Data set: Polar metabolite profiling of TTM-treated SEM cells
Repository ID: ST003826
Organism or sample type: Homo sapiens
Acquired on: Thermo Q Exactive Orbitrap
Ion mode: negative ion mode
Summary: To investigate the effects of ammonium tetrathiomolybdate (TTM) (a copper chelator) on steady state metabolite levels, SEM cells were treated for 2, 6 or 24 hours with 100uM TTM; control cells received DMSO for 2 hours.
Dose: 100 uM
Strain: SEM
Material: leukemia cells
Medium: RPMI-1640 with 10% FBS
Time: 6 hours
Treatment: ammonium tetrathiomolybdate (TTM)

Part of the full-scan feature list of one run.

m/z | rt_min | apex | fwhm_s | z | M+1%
367.088 | 9.55 | 1.3e6 | 23 | - | -
308.079 | 9.55 | 1.0e6 | 13 | - | -
301.056 | 9.55 | 1.0e6 | 29 | - | -
183.029 | 9.55 | 9.5e5 | 22 | - | -
137.024 | 9.55 | 7.0e5 | 52 | - | -
219.014 | 9.55 | 7.0e5 | 18 | - | -
337.040 | 9.55 | 6.8e5 | 37 | - | -
284.041 | 9.55 | 6.7e5 | 15 | - | -
288.072 | 9.55 | 6.6e5 | 36 | - | -
276.052 | 9.55 | 6.4e5 | 9 | - | -
236.049 | 9.55 | 5.4e5 | 39 | - | -
169.050 | 9.55 | 4.4e5 | 14 | - | -
277.072 | 9.55 | 4.1e5 | 7 | - | -
208.046 | 9.55 | 4.0e5 | 8 | - | -
108.045 | 9.55 | 3.1e5 | 18 | - | -
131.035 | 9.57 | 1.8e6 | 17 | - | -
155.035 | 9.57 | 1.3e6 | 32 | - | -
314.051 | 9.57 | 1.2e6 | 17 | - | -
218.066 | 9.57 | 1.0e6 | 15 | - | -
168.043 | 9.57 | 7.0e5 | 33 | - | -
313.056 | 9.57 | 5.8e5 | 25 | - | -
401.072 | 9.57 | 5.4e5 | 24 | - | -
203.056 | 9.57 | 5.1e5 | 16 | - | -
252.015 | 9.57 | 4.3e5 | 17 | - | -
310.056 | 9.57 | 4.2e5 | 23 | - | -
268.046 | 9.57 | 4.2e5 | 32 | - | -
157.087 | 9.57 | 3.4e5 | 152 | - | -
369.046 | 9.57 | 2.9e5 | 26 | - | -
262.056 | 9.59 | 3.0e6 | 15 | - | -
273.024 | 9.59 | 2.2e6 | 20 | 1 | 14
257.981 | 9.59 | 2.1e6 | 5 | - | -
278.068 | 9.59 | 1.7e6 | 9 | 1 | 30
351.073 | 9.59 | 1.1e6 | 14 | - | -
351.057 | 9.59 | 1.0e6 | 21 | - | -
283.011 | 9.59 | 1.0e6 | 5 | - | -
267.014 | 9.59 | 1.0e6 | 20 | - | -
421.078 | 9.59 | 9.9e5 | 11 | - | -
345.046 | 9.59 | 9.5e5 | 51 | - | -
379.068 | 9.59 | 9.4e5 | 39 | - | -
272.041 | 9.59 | 8.7e5 | 30 | - | -
391.068 | 9.59 | 8.6e5 | 16 | - | -
243.050 | 9.59 | 8.6e5 | 43 | - | -
122.985 | 9.59 | 6.9e5 | 28 | - | -
306.064 | 9.59 | 6.0e5 | 18 | - | -
381.083 | 9.59 | 5.7e5 | 9 | - | -
371.062 | 9.59 | 5.0e5 | 67 | - | -
331.030 | 9.59 | 4.6e5 | 26 | - | -
458.039 | 9.59 | 4.3e5 | 38 | - | -
377.053 | 9.59 | 4.1e5 | 21 | - | -
342.083 | 9.59 | 3.8e5 | 10 | - | -
415.070 | 9.59 | 3.8e5 | 33 | - | -
220.082 | 9.59 | 3.8e5 | 20 | - | -
137.034 | 9.59 | 3.6e5 | 9 | - | -
463.089 | 9.59 | 3.6e5 | 9 | - | -
123.045 | 9.59 | 3.1e5 | 30 | - | -
431.082 | 9.59 | 3.0e5 | 38 | - | -
290.088 | 9.59 | 2.6e5 | 30 | - | -
334.076 | 9.61 | 3.0e6 | 77 | 1 | 18
181.014 | 9.61 | 1.1e6 | 40 | - | -
403.051 | 9.61 | 1.1e6 | 16 | - | -
286.056 | 9.61 | 9.2e5 | 21 | - | -
214.035 | 9.61 | 8.7e5 | 78 | - | -
258.061 | 9.61 | 5.9e5 | 23 | - | -
417.067 | 9.61 | 5.8e5 | 21 | - | -
397.099 | 9.61 | 5.1e5 | 48 | - | -
156.030 | 9.61 | 4.1e5 | 13 | - | -
171.066 | 9.61 | 3.6e5 | 57 | - | -
225.040 | 9.61 | 3.3e5 | 51 | - | -
391.099 | 9.61 | 2.8e5 | 7 | - | -
130.051 | 9.63 | 2.2e6 | 11 | - | -
115.040 | 9.63 | 1.2e6 | 33 | - | -
213.040 | 9.63 | 7.4e5 | 22 | - | -
326.109 | 9.63 | 5.6e5 | 25 | - | -
238.035 | 9.63 | 3.8e5 | 16 | - | -
222.033 | 9.63 | 3.4e5 | 9 | - | -
303.081 | 9.63 | 3.2e5 | 9 | - | -
227.201 | 9.63 | 2.7e5 | 6 | - | -
159.030 | 9.65 | 2.2e6 | 13 | - | -
143.035 | 9.65 | 7.7e5 | 26 | - | -
198.012 | 9.65 | 5.7e5 | 22 | - | -
160.061 | 9.65 | 3.4e5 | 10 | - | -
152.011 | 9.67 | 4.9e5 | 32 | - | -
163.073 | 9.67 | 3.3e5 | 15 | - | -
186.040 | 9.67 | 3.3e5 | 10 | - | -
317.111 | 9.67 | 3.1e5 | 9 | - | -
137.040 | 9.69 | 2.4e6 | 10 | - | -
271.056 | 9.69 | 1.1e6 | 15 | - | -
334.059 | 9.69 | 4.3e5 | 9 | - | -
300.048 | 9.69 | 3.1e5 | 14 | - | -
686.123 | 9.71 | 1.2e6 | 15 | - | -
272.053 | 9.71 | 7.0e5 | 12 | - | -
477.068 | 9.71 | 4.6e5 | 15 | - | -
278.056 | 9.72 | 1.7e6 | 5 | - | -
525.035 | 9.72 | 7.0e5 | 14 | - | -
157.050 | 9.72 | 4.0e5 | 17 | - | -
435.058 | 9.72 | 3.6e5 | 14 | - | -
251.023 | 9.74 | 1.4e6 | 12 | - | -
333.027 | 9.74 | 1.2e6 | 12 | - | -
412.033 | 9.74 | 5.0e5 | 16 | - | -
422.003 | 9.74 | 3.2e5 | 6 | - | -
100.985 | 9.74 | 2.8e5 | 6 | - | -
332.030 | 9.74 | 2.8e5 | 9 | - | -
268.046 | 9.74 | 2.8e5 | 28 | - | -
464.072 | 9.74 | 2.7e5 | 8 | - | -
118.004 | 9.74 | 2.1e5 | 6 | - | -
364.057 | 9.76 | 9.9e5 | 16 | - | -
461.074 | 9.76 | 7.4e5 | 24 | - | -
78.959 | 9.76 | 5.9e5 | 36 | - | -
294.993 | 9.76 | 5.3e5 | 10 | - | -
687.125 | 9.76 | 3.3e5 | 16 | - | -
523.074 | 9.76 | 3.1e5 | 9 | - | -
558.064 | 9.76 | 2.3e5 | 8 | - | -
113.024 | 9.78 | 9.4e5 | 55 | - | -
217.016 | 9.78 | 3.6e5 | 9 | - | -
588.093 | 9.78 | 3.4e5 | 8 | - | -
717.065 | 9.78 | 3.2e5 | 9 | - | -
425.002 | 9.80 | 2.0e6 | 12 | 1 | 14
374.085 | 9.80 | 1.3e6 | 14 | - | -
118.998 | 9.80 | 1.0e6 | 18 | - | -
465.068 | 9.80 | 9.9e5 | 14 | - | -
566.113 | 9.80 | 9.5e5 | 12 | - | -
213.001 | 9.80 | 7.3e5 | 13 | - | -
383.046 | 9.80 | 6.2e5 | 10 | - | -
237.003 | 9.80 | 4.8e5 | 18 | - | -
291.083 | 9.80 | 4.3e5 | 46 | - | -
361.057 | 9.80 | 3.3e5 | 9 | - | -
363.036 | 9.82 | 2.3e6 | 17 | 1 | 12
405.028 | 9.82 | 1.4e6 | 13 | - | -
390.036 | 9.82 | 1.3e6 | 9 | - | -
398.053 | 9.82 | 8.5e5 | 16 | - | -
447.058 | 9.82 | 8.4e5 | 20 | - | -
362.053 | 9.82 | 7.8e5 | 13 | - | -
144.030 | 9.82 | 5.5e5 | 25 | - | -
502.980 | 9.82 | 4.2e5 | 9 | - | -
354.046 | 9.82 | 3.9e5 | 20 | - | -
185.986 | 9.82 | 2.1e5 | 9 | - | -
307.047 | 9.84 | 2.7e6 | 5 | - | -
249.042 | 9.84 | 2.0e6 | 6 | - | -
278.057 | 9.84 | 1.9e6 | 5 | - | -
308.067 | 9.84 | 1.4e6 | 5 | - | -
176.056 | 9.84 | 6.2e5 | 47 | - | -
362.041 | 9.84 | 5.0e5 | 28 | - | -
189.004 | 9.84 | 4.4e5 | 14 | - | -
493.063 | 9.84 | 3.2e5 | 10 | - | -
110.991 | 9.84 | 2.9e5 | 20 | - | -
273.072 | 9.84 | 2.6e5 | 13 | - | -
363.072 | 9.86 | 1.5e6 | 12 | - | -
332.062 | 9.86 | 1.1e6 | 45 | - | -
122.024 | 9.86 | 6.2e5 | 85 | - | -
446.032 | 9.86 | 5.8e5 | 14 | - | -
319.030 | 9.88 | 1.4e6 | 16 | - | -
230.030 | 9.88 | 1.3e6 | 18 | - | -
209.009 | 9.88 | 3.6e5 | 37 | - | -
428.026 | 9.88 | 3.3e5 | 9 | - | -
126.019 | 9.90 | 7.1e5 | 37 | - | -
190.035 | 9.90 | 6.1e5 | 22 | - | -
109.029 | 9.90 | 3.0e5 | 13 | - | -
439.109 | 9.92 | 3.5e6 | 51 | 1 | 20
125.024 | 9.92 | 3.0e6 | 15 | - | -
185.009 | 9.92 | 2.0e6 | 25 | - | -
119.035 | 9.92 | 1.8e6 | 13 | - | -
285.025 | 9.92 | 1.1e6 | 47 | - | -
308.079 | 9.92 | 7.7e5 | 17 | - | -
481.039 | 9.92 | 7.4e5 | 16 | 2 | 66
427.025 | 9.92 | 7.2e5 | 16 | - | -
469.119 | 9.92 | 6.5e5 | 18 | - | -
185.045 | 9.92 | 6.1e5 | 68 | - | -
486.121 | 9.92 | 5.2e5 | 13 | - | -
232.945 | 9.92 | 3.5e5 | 13 | - | -
234.025 | 9.92 | 3.3e5 | 21 | - | -
378.065 | 9.92 | 3.0e5 | 18 | - | -
263.066 | 9.92 | 2.4e5 | 12 | - | -
450.105 | 9.92 | 2.1e5 | 9 | - | -
414.067 | 9.94 | 1.9e6 | 43 | - | -
160.025 | 9.94 | 1.0e6 | 10 | - | -
356.062 | 9.94 | 9.2e5 | 16 | - | -
303.072 | 9.94 | 8.4e5 | 51 | - | -
248.077 | 9.94 | 8.1e5 | 22 | - | -
218.066 | 9.94 | 7.3e5 | 15 | - | -
111.045 | 9.94 | 6.7e5 | 13 | - | -
186.952 | 9.94 | 6.1e5 | 20 | - | -
338.089 | 9.94 | 5.5e5 | 21 | - | -
254.030 | 9.94 | 4.9e5 | 28 | - | -
381.542 | 9.94 | 3.6e5 | 12 | - | -
469.083 | 9.94 | 3.5e5 | 13 | - | -
341.108 | 9.94 | 3.3e5 | 12 | - | -
407.095 | 9.94 | 2.8e5 | 10 | - | -
180.030 | 9.94 | 2.7e5 | 5 | - | -
340.067 | 9.94 | 2.4e5 | 10 | - | -
200.028 | 9.94 | 2.4e5 | 10 | - | -
223.045 | 9.95 | 3.0e6 | 14 | - | -
329.051 | 9.95 | 1.7e6 | 28 | 1 | 15
204.051 | 9.95 | 1.3e6 | 27 | - | -
375.074 | 9.95 | 1.1e6 | 20 | - | -
368.062 | 9.95 | 3.3e5 | 33 | - | -
220.082 | 9.95 | 2.4e5 | 20 | - | -
427.109 | 9.97 | 3.7e5 | 21 | - | -
336.109 | 9.97 | 3.3e5 | 15 | - | -
133.014 | 9.99 | 3.4e6 | 13 | - | -
279.939 | 9.99 | 1.8e6 | 17 | - | -
